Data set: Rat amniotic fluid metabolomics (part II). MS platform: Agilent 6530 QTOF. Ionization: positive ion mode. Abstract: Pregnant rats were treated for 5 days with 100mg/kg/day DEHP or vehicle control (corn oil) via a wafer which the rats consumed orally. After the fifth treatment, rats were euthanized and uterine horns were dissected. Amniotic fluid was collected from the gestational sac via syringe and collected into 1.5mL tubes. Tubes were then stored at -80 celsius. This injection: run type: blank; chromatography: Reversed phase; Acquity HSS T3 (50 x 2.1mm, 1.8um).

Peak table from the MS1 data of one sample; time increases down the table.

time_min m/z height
24.22 790.545 4.6e3
24.22 797.526 4.3e3
24.23 788.535 2.6e4
24.23 478.331 2.0e4
24.24 891.524 4.4e3
24.24 805.023 5.5e3
24.25 764.533 2.0e4
24.25 834.545 9.5e3
24.26 832.583 8.2e3
24.26 835.028 7.9e3
24.26 890.522 7.7e3
24.26 431.749 7.6e3
24.26 385.169 5.5e3
24.27 432.749 3.8e3
24.27 720.562 3.7e3
24.28 781.047 5.2e3
24.28 816.546 4.6e3
24.29 739.576 4.9e3
24.29 823.029 4.8e3
24.29 811.027 5.6e3
24.29 419.747 5.4e3
24.29 361.168 4.8e3
24.29 866.524 4.5e3
24.33 790.042 7.1e3
24.41 786.531 8.1e3
24.43 478.330 1.4e4
24.43 789.542 7.5e3
24.43 842.530 5.8e3
24.43 407.749 5.3e3
24.43 337.168 5.0e3
24.43 410.762 4.9e3
24.44 805.556 8.5e3
24.44 812.037 6.0e3
24.44 814.555 5.2e3
24.45 827.557 1.8e4
24.45 811.583 1.5e4
24.45 766.546 1.0e4
24.45 892.537 4.3e3
24.45 432.756 3.7e3
24.46 84.960 2.1e4
24.46 184.986 1.1e4
24.46 143.959 1.1e4
24.46 168.983 5.0e3
24.46 186.981 4.6e3
24.46 145.954 4.4e3
24.46 836.547 4.3e3
24.47 747.571 1.4e4
24.47 167.012 4.8e3
24.47 392.762 4.3e3
24.47 99.970 4.2e3
24.48 815.556 2.3e4
24.48 791.050 1.4e4
24.48 768.559 8.9e3
24.48 824.545 4.7e3
24.49 504.345 1.1e4
24.49 742.541 1.1e4
24.50 430.380 2.0e4
24.50 431.388 1.5e4
24.50 792.584 8.8e3
24.50 337.168 5.8e3
24.51 812.551 1.1e4
24.51 429.372 8.4e3
24.51 420.756 4.3e3
24.52 790.567 2.3e4
24.52 813.042 6.9e3
24.52 868.537 6.3e3
24.53 748.533 1.6e4
24.53 818.566 6.1e3
24.54 820.583 1.2e4
24.55 753.588 1.2e4
24.55 777.061 7.0e3
24.62 834.597 2.5e4
24.62 831.569 1.7e4
24.62 815.560 1.4e4
24.62 795.050 8.8e3
24.62 718.574 6.0e3
24.63 423.769 1.9e4
24.63 402.764 1.3e4
24.63 385.281 6.6e3
24.63 810.055 6.2e3
24.63 746.519 5.9e3
24.63 381.740 5.8e3
24.63 774.033 5.1e3
24.64 818.568 2.0e4
24.64 816.571 1.3e4
24.64 412.771 9.1e3
24.64 828.555 4.4e3
24.64 417.769 9.8e3
24.64 791.050 4.6e3
24.65 778.548 1.2e4
24.65 783.050 9.1e3
24.65 775.555 7.3e3
24.65 822.581 5.1e3
24.65 436.777 4.8e3
24.65 807.048 4.1e3
24.66 700.527 1.2e4
24.66 762.041 4.8e3
24.66 754.041 3.6e3
24.67 758.042 6.8e3
24.67 722.509 4.3e3
24.67 826.535 4.2e3
24.67 369.742 3.8e3
24.68 776.553 8.5e3
24.68 856.573 8.5e3
24.68 781.554 6.9e3
24.69 792.054 1.1e4
24.69 798.054 7.5e3
24.69 398.767 6.3e3
24.69 492.346 4.6e3
24.69 337.167 4.0e3
24.69 145.955 1.1e4
24.69 99.970 1.0e4
24.69 140.995 9.7e3
24.70 143.960 2.8e4
24.70 167.013 1.3e4
24.70 168.983 1.2e4
24.70 811.061 1.1e4
24.70 780.556 1.0e4
24.70 817.060 6.5e3
24.70 141.961 5.6e3
24.70 808.054 4.6e3
24.70 101.965 4.3e3
24.70 812.054 3.9e3
24.70 129.979 3.9e3
24.71 796.057 8.0e3
24.71 790.060 7.0e3
24.71 829.572 6.4e3
24.71 820.566 6.3e3
24.71 504.345 4.9e3
24.72 814.571 2.2e4
24.72 415.771 1.3e4
24.72 799.552 8.1e3
24.72 116.986 6.0e3
24.72 413.261 5.8e3
24.73 398.285 1.2e4
24.73 787.560 1.1e4
24.73 809.063 1.1e4
24.73 413.759 5.5e3
24.73 852.543 5.1e3
24.73 803.073 3.7e3
24.74 398.289 1.6e4
24.74 394.751 7.5e3
24.74 805.558 6.9e3
24.74 782.067 5.2e3
24.74 726.542 5.0e3
24.74 784.063 1.6e4
24.74 771.586 6.3e3
24.74 775.041 4.6e3
24.74 793.049 4.1e3
24.75 784.058 1.4e4
24.75 818.604 1.2e4
24.75 778.075 6.7e3
24.76 781.573 5.3e3
24.83 781.571 9.3e3
24.83 789.044 8.2e3
24.83 766.575 6.5e3
24.83 771.569 6.3e3
24.83 782.055 4.1e3
24.84 478.329 1.8e4
24.84 805.063 1.1e4
24.84 339.184 8.7e3
24.84 391.777 3.9e3
24.84 844.541 8.5e3
24.85 797.067 1.4e4
24.85 733.619 5.9e3
24.85 806.575 5.8e3
24.87 817.064 2.2e4
24.87 752.556 5.4e3
24.87 426.768 3.9e3
24.88 814.564 7.4e3
24.88 813.576 6.6e3
24.88 415.761 4.4e3
24.88 825.561 4.1e3
24.88 426.270 4.1e3
24.89 834.074 1.4e4
24.89 853.571 1.3e4
24.89 758.574 7.3e3
24.89 748.583 7.1e3
24.89 918.553 4.7e3
24.89 828.572 3.7e3
24.89 403.772 5.6e3
24.89 756.588 5.2e3
24.89 855.070 4.4e3
24.89 445.764 4.0e3
24.90 167.013 1.0e4
24.90 411.295 6.9e3
24.90 141.961 4.4e3
24.90 800.583 3.9e3
24.91 184.986 2.3e4
24.91 143.959 2.3e4
24.91 798.598 1.8e4
24.91 818.593 1.4e4
24.91 168.982 9.4e3
24.91 99.970 9.4e3
24.91 821.584 9.3e3
24.91 145.955 9.0e3
24.91 806.588 7.7e3
24.91 140.995 7.0e3
24.91 793.063 5.5e3
24.91 418.777 5.2e3
24.91 116.986 4.7e3
24.91 411.791 4.4e3
24.92 820.579 1.1e4
24.92 186.981 9.1e3
24.92 404.780 8.0e3
24.92 841.573 7.9e3
24.92 810.075 7.1e3
24.92 781.579 4.1e3
24.92 870.559 3.9e3
24.93 745.616 1.0e4
24.93 504.346 6.9e3
24.93 789.604 6.3e3
24.93 805.067 6.0e3
24.93 821.072 4.9e3
24.94 818.074 2.3e4
24.94 894.553 5.3e3
24.94 769.563 1.1e4
24.94 838.570 5.2e3
24.94 433.765 4.4e3
24.95 814.601 3.7e3
24.96 718.575 7.9e3
24.97 839.059 4.7e3
24.99 827.060 3.7e3
25.06 744.556 7.0e3
25.08 422.764 4.1e3
25.08 808.066 3.6e3
25.09 814.561 1.1e4
25.09 817.581 1.5e4
25.09 337.168 8.0e3
25.09 421.764 7.2e3
25.09 817.090 5.6e3
25.10 506.361 1.8e4
25.10 424.783 1.2e4
25.10 870.553 1.0e4
25.10 760.586 7.9e3
25.10 414.776 4.1e3
25.11 424.303 5.8e3
25.11 840.066 5.5e3
25.12 830.580 2.0e4
25.12 831.599 1.6e4
25.12 782.589 1.0e4
25.12 839.592 8.1e3
25.12 832.082 6.4e3
25.12 773.069 4.1e3
25.13 720.590 2.4e4
25.13 833.587 1.2e4
25.13 772.608 5.6e3
25.13 834.086 4.6e3
25.13 405.294 4.6e3
25.14 771.632 8.9e3
25.14 855.589 4.0e3
25.15 742.571 1.3e4
25.15 784.577 8.8e3
25.15 379.771 7.8e3
25.15 810.071 6.7e3
25.15 785.066 6.1e3
25.15 416.778 6.0e3
25.15 804.574 5.3e3
25.15 761.589 3.7e3
25.15 794.601 1.8e4
25.15 391.771 1.2e4
25.15 800.070 6.3e3
25.15 702.542 4.6e3
25.16 766.570 1.9e4
25.16 816.584 1.1e4
25.16 752.559 4.8e3
25.17 767.570 9.7e3
25.17 819.076 8.2e3
25.17 793.598 5.7e3
25.17 828.561 4.6e3
25.17 822.580 4.5e3
25.17 399.771 4.4e3
25.17 815.587 4.2e3
25.17 827.572 4.0e3
25.17 811.076 3.8e3
25.18 799.569 8.7e3
25.18 825.578 3.6e3
25.19 406.777 1.7e4
25.19 758.576 5.9e3
25.20 417.789 8.4e3
25.21 820.608 1.3e4
25.21 866.548 4.1e3
25.22 842.597 1.0e4
25.22 127.956 6.1e3
25.22 876.573 5.0e3
25.22 127.981 4.6e3
25.22 428.781 4.3e3
25.22 188.979 3.8e3
25.23 776.561 2.2e4
25.23 613.480 1.8e4
25.23 798.572 1.4e4
25.23 840.582 1.3e4
25.23 407.758 1.3e4
25.23 800.569 5.6e3
25.23 188.918 4.4e3
25.24 819.612 2.4e4
25.24 782.572 1.1e4
25.24 893.716 8.3e3
25.24 142.991 7.3e3
25.24 780.559 6.9e3
25.24 846.599 4.8e3
25.24 169.985 4.5e3
25.25 563.464 1.8e4
25.25 804.591 5.4e3
25.25 174.957 5.0e3
25.25 822.082 4.1e3
25.25 147.954 3.6e3
25.25 418.298 9.4e3
25.25 892.552 3.6e3
25.27 824.606 6.9e3
25.27 401.767 4.6e3
25.28 392.780 1.8e4
25.28 896.568 1.0e4
25.28 799.594 7.0e3
25.28 865.581 4.2e3
25.29 799.082 1.1e4
25.29 824.093 6.8e3
25.29 771.598 4.3e3
25.30 363.183 7.7e3
25.30 435.772 4.3e3
25.30 619.294 3.8e3
25.30 434.772 6.9e3
25.30 841.075 6.1e3
25.30 427.783 5.3e3
25.30 834.087 3.8e3
25.33 844.087 6.9e3
25.34 822.592 7.8e3
25.34 823.081 5.7e3
25.35 801.568 1.4e4
25.35 617.514 3.9e3
25.35 774.545 2.1e4
25.35 816.589 2.1e4
25.35 395.756 1.8e4
25.35 416.780 8.3e3
25.36 805.096 1.3e4
25.36 640.499 1.0e4
25.37 775.068 5.5e3
25.38 778.592 6.8e3
25.38 779.106 4.9e3
25.39 685.436 7.2e3
25.39 428.794 4.2e3
25.40 806.584 6.6e3
25.40 429.788 6.5e3
25.40 127.956 5.6e3
25.40 811.081 3.9e3
25.40 789.574 3.8e3
25.40 808.086 3.6e3
25.41 846.597 7.4e3
25.42 728.557 1.9e4
25.42 842.599 1.7e4
25.42 400.778 1.4e4
25.42 383.756 1.0e4
25.42 821.615 8.5e3
25.42 780.568 6.2e3
25.42 825.604 4.3e3
25.43 770.603 2.6e4
25.43 404.780 1.1e4
25.43 750.539 1.0e4
25.44 639.495 2.2e4
25.45 413.779 4.0e3
25.45 862.615 3.6e3
25.46 780.560 6.2e3
25.46 549.487 4.8e3
25.47 800.605 1.6e4
25.47 419.786 7.2e3
25.47 893.716 7.1e3
25.47 303.226 4.7e3
25.47 818.099 4.7e3
25.47 169.985 4.5e3
25.47 862.605 3.8e3
25.48 822.611 2.6e4
25.49 802.592 3.7e3
25.50 844.613 1.9e4
25.50 778.572 8.1e3
25.50 430.795 4.8e3
25.50 127.956 6.5e3
25.50 408.764 4.4e3
25.53 426.775 1.1e4
25.53 754.572 4.6e3
25.54 815.593 8.0e3
25.54 880.568 7.1e3
25.54 427.774 5.9e3
25.55 810.104 1.3e4
25.55 869.601 7.7e3
25.55 870.594 5.0e3
25.56 804.619 1.6e4
25.56 812.089 1.1e4
25.56 421.289 1.1e4
25.56 422.287 5.9e3
25.57 746.570 5.9e3
25.57 815.092 5.7e3
25.60 840.094 3.8e3
25.61 772.619 2.0e4
25.61 405.789 7.6e3
25.62 506.360 2.1e4
25.62 811.097 1.2e4
25.62 872.567 1.1e4
25.62 833.094 9.2e3
25.62 339.183 9.0e3
25.62 799.593 5.8e3
